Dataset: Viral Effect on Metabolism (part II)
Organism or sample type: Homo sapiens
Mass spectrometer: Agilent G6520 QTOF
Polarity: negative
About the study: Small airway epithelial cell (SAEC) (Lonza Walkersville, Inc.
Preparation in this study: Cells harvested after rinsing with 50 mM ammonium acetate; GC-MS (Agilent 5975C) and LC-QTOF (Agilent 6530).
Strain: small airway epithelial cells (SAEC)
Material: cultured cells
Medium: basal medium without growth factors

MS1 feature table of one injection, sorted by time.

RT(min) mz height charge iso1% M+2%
12.47 501.268 1.6e3 - - -
12.49 260.878 2.0e3 - - -
12.51 463.289 2.3e3 - - -
12.51 486.250 1.6e3 - - -
12.51 258.922 1.3e3 - - -
12.51 365.110 1.3e3 - - -
12.51 430.245 1.1e3 - - -
12.51 82.976 1.1e3 - - -
12.52 609.350 1.7e3 - - -
12.52 505.272 1.3e3 - - -
12.54 517.285 2.2e3 1 43 -
12.54 220.065 2.1e3 - - -
12.54 448.267 1.9e3 - - -
12.54 592.330 1.3e3 - - -
12.54 469.259 1.2e3 - - -
12.56 461.285 3.0e3 - - -
12.57 661.374 1.2e3 - - -
12.57 540.314 1.1e3 - - -
12.57 477.314 1.1e3 - - -
12.59 497.276 1.5e3 - - -
12.59 462.278 1.4e3 - - -
12.59 277.054 1.2e3 - - -
12.59 361.188 1.1e3 - - -
12.61 196.995 1.8e3 - - -
12.61 297.202 1.2e3 - - -
12.61 556.322 1.1e3 - - -
12.62 503.277 2.5e3 - - -
12.62 351.095 1.4e3 - - -
12.62 664.348 1.2e3 - - -
12.62 206.911 1.1e3 - - -
12.62 538.316 1.1e3 - - -
12.64 334.143 1.4e3 - - -
12.64 495.267 1.4e3 - - -
12.64 263.106 1.4e3 - - -
12.64 394.975 1.3e3 - - -
12.64 140.939 1.1e3 - - -
12.66 474.271 1.5e3 - - -
12.66 445.265 1.3e3 - - -
12.67 232.923 1.4e3 - - -
12.67 446.252 1.3e3 - - -
12.69 488.280 2.6e3 - - -
12.69 476.331 2.3e3 - - -
12.69 391.246 2.0e3 - - -
12.69 261.056 1.3e3 - - -
12.69 195.039 1.2e3 - - -
12.71 275.104 1.8e3 - - -
12.71 174.956 1.6e3 - - -
12.71 637.346 1.6e3 - - -
12.71 490.287 1.5e3 - - -
12.71 531.289 1.3e3 - - -
12.71 984.006 1.1e3 - - -
12.71 286.105 1.1e3 - - -
12.72 174.059 2.7e3 - - -
12.72 271.016 1.6e3 - - -
12.72 420.247 1.2e3 - - -
12.74 230.990 2.1e3 - - -
12.74 291.100 2.0e3 - - -
12.74 196.994 1.8e3 - - -
12.74 471.264 1.6e3 - - -
12.74 580.963 1.3e3 - - -
12.74 665.331 1.2e3 - - -
12.74 624.404 1.1e3 - - -
12.76 514.298 3.0e3 - - -
12.76 529.286 1.8e3 - - -
12.77 662.371 1.6e3 - - -
12.77 262.074 1.6e3 - - -
12.77 501.273 1.5e3 - - -
12.77 621.353 1.4e3 - - -
12.77 318.147 1.4e3 - - -
12.79 347.212 1.8e3 - - -
12.79 609.351 1.6e3 1 47 -
12.79 174.959 1.2e3 - - -
12.81 473.282 3.4e3 - - -
12.81 274.052 2.3e3 - - -
12.81 635.358 2.1e3 - - -
12.81 304.170 1.9e3 - - -
12.81 165.021 1.4e3 - - -
12.81 359.195 1.1e3 - - -
12.82 474.272 1.7e3 - - -
12.82 215.036 1.7e3 - - -
12.82 462.273 1.5e3 - - -
12.84 417.269 2.0e3 - - -
12.84 499.282 1.2e3 - - -
12.86 463.281 2.1e3 - - -
12.86 391.245 2.0e3 - - -
12.86 445.275 1.4e3 - - -
12.86 277.052 1.2e3 - - -
12.87 202.054 3.5e3 - - -
12.87 255.026 2.4e3 - - -
12.87 475.298 2.1e3 - - -
12.87 460.302 1.8e3 - - -
12.87 263.038 1.6e3 - - -
12.87 501.265 1.3e3 - - -
12.89 591.334 1.9e3 - - -
12.89 271.021 1.7e3 - - -
12.89 418.252 1.7e3 - - -
12.91 609.358 1.6e3 - - -
12.91 583.352 1.5e3 - - -
12.91 565.320 1.3e3 - - -
12.91 532.304 1.1e3 - - -
